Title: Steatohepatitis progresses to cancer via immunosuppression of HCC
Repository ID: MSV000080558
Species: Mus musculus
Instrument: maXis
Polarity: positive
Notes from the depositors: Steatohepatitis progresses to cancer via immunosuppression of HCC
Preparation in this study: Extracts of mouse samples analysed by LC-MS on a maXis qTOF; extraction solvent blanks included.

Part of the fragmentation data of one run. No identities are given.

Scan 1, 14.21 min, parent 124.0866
m/z 124.0874;1.000 83.0584;0.014.

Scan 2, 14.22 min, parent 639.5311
m/z 639.5290;1.000 637.5200;0.724 637.3809;0.034 636.6771;0.019 636.5081;0.057 636.4531;0.029 635.4219;0.019 625.6886;0.017 592.9913;0.014 575.9846;0.016 547.5023;0.014 501.4468;0.014 500.9030;0.020 454.8825;0.015 332.2667;0.017 331.2577;0.062 330.7107;0.015 330.2539;0.141 226.9605;0.014 151.0714;0.016 135.0085;0.014 120.0922;0.014.

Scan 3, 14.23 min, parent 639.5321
m/z 639.5296;1.000 637.9451;0.011 637.5156;0.656 637.4346;0.020 637.1246;0.019 636.5210;0.034 636.4311;0.025 622.3135;0.010 591.5281;0.011 543.4901;0.011 495.2267;0.012 336.9660;0.015 331.2681;0.012 331.2447;0.011 330.2546;0.090 269.9996;0.011 268.8237;0.012 241.1168;0.010 219.1328;0.010 180.0813;0.011 143.1126;0.011 90.9762;0.010.

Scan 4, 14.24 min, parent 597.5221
m/z 597.5250;1.000 595.5077;0.479 595.3724;0.044 594.4774;0.018 583.8746;0.019 550.0590;0.023 537.5298;0.017 530.9832;0.017 496.3395;0.021 431.2733;0.022 429.0324;0.016 368.7421;0.022 320.3066;0.016 316.3121;0.030 305.8690;0.021 269.2713;0.014 258.9542;0.014 237.1875;0.018 227.9524;0.026 226.9505;0.056 176.0682;0.024 90.9759;0.015.

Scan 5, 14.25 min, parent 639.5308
m/z 639.5330;1.000 637.6744;0.015 637.5175;0.665 636.5220;0.037 599.1863;0.010 574.5221;0.019 551.4979;0.010 547.5065;0.010 533.2012;0.010 524.8647;0.012 455.5334;0.010 331.2712;0.012 330.2592;0.052 317.1371;0.011 283.2456;0.014 273.1846;0.011 233.1445;0.013 220.1402;0.009 175.1227;0.011 123.0435;0.009 110.0298;0.010 109.0975;0.009.

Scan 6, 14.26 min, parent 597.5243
m/z 597.5223;1.000 595.5846;0.016 595.5077;0.570 594.6198;0.026 594.5589;0.017 594.4991;0.025 594.4469;0.032 563.3873;0.015 531.4959;0.022 528.9847;0.017 519.3765;0.015 480.9591;0.019 467.8077;0.017 430.9202;0.022 310.3081;0.015 258.8923;0.031 254.1720;0.033 244.8457;0.014 222.0973;0.017 203.1635;0.031 200.9612;0.015 179.8411;0.014.

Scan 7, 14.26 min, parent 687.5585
m/z 687.5517;1.000 685.6786;0.037 685.5405;0.288 685.4816;0.034 684.5529;0.043 650.4934;0.024 621.4914;0.023 607.4784;0.030 563.4171;0.026 562.4489;0.023 469.5222;0.026 465.2965;0.024 399.7507;0.032 396.6561;0.026 378.2730;0.022 307.2605;0.024 306.2112;0.028 263.1662;0.022 249.1501;0.023 223.1316;0.060 209.7632;0.026 155.1121;0.025.

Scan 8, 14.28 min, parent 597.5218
m/z 597.5198;1.000 595.5046;0.544 595.3753;0.036 595.2867;0.037 583.8510;0.034 579.8937;0.031 527.4329;0.024 467.3095;0.027 463.1984;0.029 435.2888;0.032 415.9277;0.032 389.2626;0.039 362.9219;0.036 354.8998;0.024 339.3459;0.029 228.9529;0.029 226.9538;0.051 216.9150;0.022 190.8924;0.032 175.0317;0.032 152.1494;0.029 79.0923;0.046.

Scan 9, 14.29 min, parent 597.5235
m/z 597.5237;1.000 595.8173;0.022 595.5018;0.471 594.4445;0.024 594.4051;0.033 561.4847;0.038 556.5019;0.024 555.4187;0.021 547.9863;0.021 483.8271;0.030 408.2330;0.027 386.9774;0.021 342.2823;0.023 297.2341;0.018 296.2733;0.018 291.1487;0.028 271.9754;0.022 236.1696;0.021 190.9032;0.026 154.9887;0.026 142.9354;0.021 97.1017;0.033.

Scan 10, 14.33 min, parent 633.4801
m/z 633.4828;1.000 631.5291;0.661 631.4307;0.112 631.3766;0.059 566.4514;0.040 536.2617;0.034 430.9157;0.036 411.2597;0.041 393.2050;0.033 362.9244;0.079 331.2636;0.053 330.2583;0.092 328.2344;0.039 324.2655;0.053 324.2040;0.047 321.2424;0.062 294.9442;0.034 237.2030;0.052 233.2194;0.039 226.9536;0.087 159.1147;0.037 107.0835;0.039.

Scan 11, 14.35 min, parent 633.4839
m/z 633.4849;1.000 631.5263;0.888 631.4659;0.088 630.5107;0.073 618.5724;0.031 579.3917;0.030 571.5137;0.030 567.4590;0.065 548.5209;0.061 408.6819;0.035 379.1359;0.035 352.8914;0.034 347.2400;0.046 346.1859;0.033 330.2440;0.031 326.2173;0.033 326.1899;0.033 324.2193;0.035 322.2370;0.055 321.2429;0.083 241.1166;0.059 101.0690;0.049.

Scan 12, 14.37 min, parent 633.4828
m/z 633.4794;1.000 631.5306;0.622 631.4543;0.088 631.1270;0.047 630.5195;0.088 571.5201;0.049 567.4771;0.076 565.4225;0.061 544.4788;0.049 513.9657;0.045 481.9276;0.053 469.0457;0.042 362.9314;0.072 362.2540;0.047 326.2301;0.075 324.1949;0.056 321.2451;0.047 268.1418;0.084 267.1337;0.115 226.9579;0.042 158.9688;0.049 84.0856;0.045.

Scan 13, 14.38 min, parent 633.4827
m/z 633.4891;0.921 631.5291;1.000 631.4565;0.102 630.5197;0.050 615.5629;0.045 569.1754;0.041 567.4825;0.074 566.4614;0.049 565.4667;0.110 451.0161;0.042 358.2889;0.035 324.2041;0.183 322.2444;0.046 321.2411;0.165 307.2672;0.042 302.2197;0.033 267.1303;0.117 255.1208;0.037 253.1238;0.042 225.0883;0.037 173.0575;0.033 101.0722;0.193.

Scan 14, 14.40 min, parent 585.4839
m/z 585.4839;1.000 583.7061;0.063 582.8615;0.071 582.4769;0.055 543.4878;0.073 531.2532;0.065 487.4196;0.043 445.3712;0.047 362.9715;0.053 303.2234;0.114 282.2827;0.108 281.3057;0.061 277.2127;0.051 272.2403;0.053 259.2005;0.041 218.9171;0.049 212.0386;0.045 203.0644;0.049 195.9730;0.049 163.1450;0.059 149.1279;0.043 125.1326;0.049.

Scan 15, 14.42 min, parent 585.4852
m/z 585.4876;1.000 583.8831;0.024 583.5165;0.029 550.2905;0.026 516.9501;0.023 487.4146;0.027 485.9264;0.024 446.9224;0.020 414.8333;0.022 384.2180;0.022 362.9199;0.022 319.2504;0.020 310.9172;0.027 303.2321;0.043 299.3067;0.021 283.2861;0.037 282.2712;0.042 243.8484;0.027 217.0100;0.022 185.8920;0.023 184.8942;0.028 146.1058;0.021.

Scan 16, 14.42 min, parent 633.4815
m/z 633.4836;1.000 631.5277;0.582 631.4621;0.040 606.6497;0.031 568.4833;0.029 567.4651;0.040 565.4470;0.031 522.3229;0.034 430.9221;0.029 385.1617;0.031 326.2124;0.042 324.1950;0.082 321.2647;0.036 226.9507;0.092 225.2303;0.054 214.9866;0.043 202.9928;0.031 166.1045;0.036 159.0400;0.034 146.0300;0.036 131.0080;0.046 97.0982;0.029.

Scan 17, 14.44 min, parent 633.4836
m/z 633.4858;1.000 631.5289;0.508 631.3773;0.040 630.5122;0.050 567.4689;0.085 462.8634;0.026 430.9149;0.045 418.0818;0.036 379.1053;0.029 330.2493;0.052 328.3135;0.029 328.2403;0.027 327.2269;0.030 326.2199;0.053 324.2031;0.062 268.1387;0.028 267.1355;0.071 241.1175;0.073 227.0993;0.053 226.9510;0.086 161.1323;0.026 135.1185;0.026.

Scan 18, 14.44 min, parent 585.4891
m/z 585.4850;1.000 583.5687;0.047 583.4821;0.083 570.6058;0.053 544.4821;0.045 543.6025;0.047 543.4777;0.073 537.5473;0.100 488.4233;0.041 487.4104;0.043 461.1872;0.041 447.9108;0.043 350.8987;0.041 317.1424;0.056 303.2339;0.081 302.2057;0.055 281.3030;0.051 273.1877;0.053 270.9747;0.038 263.1682;0.047 203.1817;0.051 177.1635;0.049.

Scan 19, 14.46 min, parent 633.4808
m/z 633.4829;1.000 631.5247;0.247 568.4783;0.043 567.4993;0.030 565.4616;0.097 512.6787;0.035 427.2990;0.027 362.9292;0.035 330.2658;0.063 326.2232;0.085 324.2015;0.104 323.2608;0.033 321.2304;0.033 309.2695;0.032 269.1510;0.042 241.1216;0.062 233.9583;0.033 227.0992;0.028 226.9575;0.082 226.9271;0.026 145.0196;0.034 101.0721;0.051.

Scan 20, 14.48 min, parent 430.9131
m/z 429.3796;0.060 429.3052;0.114 428.3077;0.073 423.8774;0.049 362.9129;0.125 362.8802;0.052 341.4108;0.091 298.9718;0.083 263.0098;0.060 252.8775;0.086 230.9774;0.083 226.9503;1.000 218.9180;0.042 215.0980;0.055 162.0499;0.047 158.9667;0.114 128.9560;0.031 124.0870;0.081 90.9749;0.039.

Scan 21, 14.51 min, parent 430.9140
m/z 428.3703;0.067 428.2946;0.051 382.8506;0.067 362.9261;0.054 361.0161;0.046 332.1612;0.078 320.8528;0.067 309.1745;0.040 298.9687;0.140 294.9362;0.062 252.8532;0.038 250.8803;0.046 241.0523;0.059 227.9472;0.059 226.9500;1.000 184.8875;0.183 162.0502;0.089 160.9683;0.067 159.9686;0.110 158.9639;0.172 158.9355;0.073 90.9766;0.188.

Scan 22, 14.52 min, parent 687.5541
m/z 687.5518;1.000 685.5350;0.076 685.4355;0.812 685.3430;0.033 685.1985;0.039 685.0382;0.026 684.5589;0.123 684.3960;0.034 683.8574;0.026 680.1097;0.028 666.9321;0.042 662.2062;0.030 634.4844;0.035 633.9767;0.030 619.0361;0.026 608.7864;0.046 374.1122;0.035 362.2083;0.031 325.2142;0.026 226.9499;0.078 101.0698;0.064 97.0743;0.027.

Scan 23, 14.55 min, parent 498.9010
m/z 496.5723;0.060 495.5484;0.047 478.9821;0.063 440.2024;0.053 431.9121;0.050 430.9310;0.091 363.9270;0.050 362.9339;0.160 355.2385;0.063 294.9336;0.088 284.8196;0.063 252.8771;0.057 230.9851;0.060 226.9552;1.000 224.2373;0.179 190.0968;0.085 184.8856;0.079 162.9983;0.145 162.0510;0.076 158.9658;0.358 101.0769;0.101 90.9756;0.082.

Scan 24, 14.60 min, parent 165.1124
m/z 165.1153;1.000 149.0899;0.139 148.0886;0.496 147.0939;0.258 126.1028;0.107 125.0783;0.217 124.0867;0.902 123.0919;0.107 121.9634;0.057 121.0788;0.107 119.9727;0.070 84.0445;0.143.

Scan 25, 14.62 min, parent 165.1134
m/z 165.1107;1.000 149.0792;0.043 148.1117;0.062 148.0868;0.446 140.8220;0.048 125.0837;0.182 124.0855;0.240 123.0944;0.058 107.0608;0.067.

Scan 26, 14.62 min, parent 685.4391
m/z 685.4346;1.000 682.9914;0.037 682.6641;0.028 682.4398;0.038 666.7029;0.038 666.1773;0.026 651.9634;0.046 649.2166;0.037 638.8514;0.028 614.8165;0.040 569.8837;0.028 548.8128;0.031 488.4163;0.041 388.8474;0.053 388.7836;0.034 362.9367;0.035 354.0668;0.027 226.9512;0.084 226.9313;0.036 200.9500;0.044 184.8991;0.035 158.9659;0.056.

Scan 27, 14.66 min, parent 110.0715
m/z 110.0712;1.000 98.0127;0.548 97.0099;0.846.

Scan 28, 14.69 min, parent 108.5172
m/z 106.0137;0.443 98.0142;1.000 97.9475;0.200 97.0054;0.400 95.0115;0.313 88.0029;0.443.

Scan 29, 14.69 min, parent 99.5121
m/z 98.0018;0.080 97.0094;1.000 96.0126;0.030 93.0038;0.031 90.0277;0.031 89.0016;0.124 88.0038;0.472 87.0028;0.027 83.9963;0.099 78.9998;0.038 74.9317;0.018.

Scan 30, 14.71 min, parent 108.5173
m/z 106.0112;0.558 99.9692;0.158 98.9410;0.158 98.0153;0.842 97.0059;0.192 96.0088;0.800 95.0101;0.242 88.0030;1.000 77.0194;0.233 74.9364;0.392.

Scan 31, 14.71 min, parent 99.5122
m/z 98.0065;0.129 97.0902;0.046 97.0094;1.000 96.0086;0.031 91.0057;0.024 89.0012;0.158 88.0038;0.603 87.9640;0.028 87.0035;0.066 79.9946;0.035 78.9998;0.030.

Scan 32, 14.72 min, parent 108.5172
m/z 105.0190;0.077 100.0146;0.082 99.9452;0.082 98.9082;0.037 98.0141;0.466 97.0101;0.128 96.0095;0.492 90.9465;0.091 90.9000;0.054 87.0034;1.000 86.0067;0.145 78.0107;0.042 77.9955;0.065.

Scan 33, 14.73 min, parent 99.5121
m/z 98.0088;0.119 97.0882;0.034 97.0101;1.000 96.0320;0.029 96.0092;0.481 92.9432;0.021 90.9473;0.091 89.0026;0.045 88.0032;0.271 87.0042;0.788 78.9996;0.129 77.9993;0.108.

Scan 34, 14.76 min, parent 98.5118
m/z 97.0091;0.056 96.0086;0.936 95.1275;0.011 95.0110;0.109 92.0003;0.013 90.9468;0.070 90.0061;0.023 88.0001;0.012 87.0772;0.013 87.0551;0.011 87.0039;1.000 86.1007;0.010 86.0059;0.122 82.9973;0.010 78.9986;0.015 77.9978;0.099.

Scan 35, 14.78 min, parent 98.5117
m/z 97.0082;0.085 96.0087;1.000 95.1009;0.010 95.0110;0.162 92.9998;0.010 90.9473;0.057 90.0071;0.011 89.9382;0.012 88.0008;0.016 87.0900;0.012 87.0038;0.981 86.0057;0.081 81.0151;0.018 77.9985;0.065.

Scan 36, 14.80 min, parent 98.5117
m/z 97.0093;0.032 96.0090;0.781 95.0126;0.098 90.9464;0.043 88.0046;0.021 87.0900;0.011 87.0038;1.000 86.0048;0.067 82.9977;0.021 77.9981;0.070.

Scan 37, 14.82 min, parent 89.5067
m/z 87.0035;1.000 86.0058;0.141 82.9960;0.014 77.9978;0.055 76.9985;0.016.

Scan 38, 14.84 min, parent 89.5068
m/z 88.0056;0.020 87.0037;1.000 86.0063;0.086 82.9951;0.014 77.9980;0.072.

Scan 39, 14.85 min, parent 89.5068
m/z 88.0053;0.014 87.0036;1.000 86.0063;0.114 82.9970;0.011 77.9980;0.085.

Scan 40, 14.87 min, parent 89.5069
m/z 87.0037;1.000 86.0058;0.101 77.9988;0.069.

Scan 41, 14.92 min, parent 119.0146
m/z 112.9507;0.375 110.9739;0.313 108.0141;0.422 101.0569;0.344 94.9432;0.750 78.9289;0.266 76.9332;1.000.

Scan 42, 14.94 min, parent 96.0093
m/z 96.0092;0.480 92.0118;0.117 90.9482;0.226 90.9305;0.046 88.9513;0.046 88.0066;0.041 87.0033;1.000 86.0071;0.153 85.0057;0.112 81.9369;0.097 77.9985;0.151 76.9991;0.053.

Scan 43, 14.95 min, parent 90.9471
m/z 90.9473;0.162 88.9547;0.041 88.0227;0.156 87.0032;1.000 81.9379;0.044 79.0209;0.041 77.9995;0.143.

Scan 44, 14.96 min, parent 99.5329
m/z 98.0083;0.039 97.9682;0.024 97.0097;0.196 96.0090;0.561 95.0128;0.040 90.9468;0.068 88.0040;0.090 87.0041;1.000 86.0067;0.072 83.9946;0.011 78.9995;0.024 77.9980;0.127.

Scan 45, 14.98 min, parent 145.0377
m/z 143.0338;0.100 135.0074;0.151 133.9555;0.173 131.9603;0.286 128.9547;0.100 128.9357;0.087 125.9820;0.095 125.9633;0.139 123.9433;0.134 122.0168;0.082 121.9656;1.000 120.9800;0.117 118.9385;0.195 116.9720;0.459 115.9639;0.139 114.9722;0.139 102.9707;0.113 97.9638;0.082 91.9480;0.091 91.0531;0.134 84.9613;0.113 84.9454;0.087.

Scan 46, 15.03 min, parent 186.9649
m/z 181.9505;0.808 179.9746;0.157 163.9425;1.000 161.9698;0.232 146.9651;0.159 145.9292;0.286 141.9576;0.165 136.9516;0.514 131.9746;0.157 128.9511;0.178 127.9717;0.151 124.9632;0.119 119.9743;0.214 119.9500;0.243 118.9413;0.124 117.9795;0.446 114.9731;0.132 113.9632;0.335 107.9478;0.173 92.9461;0.173 90.9471;0.214 84.9589;0.203.
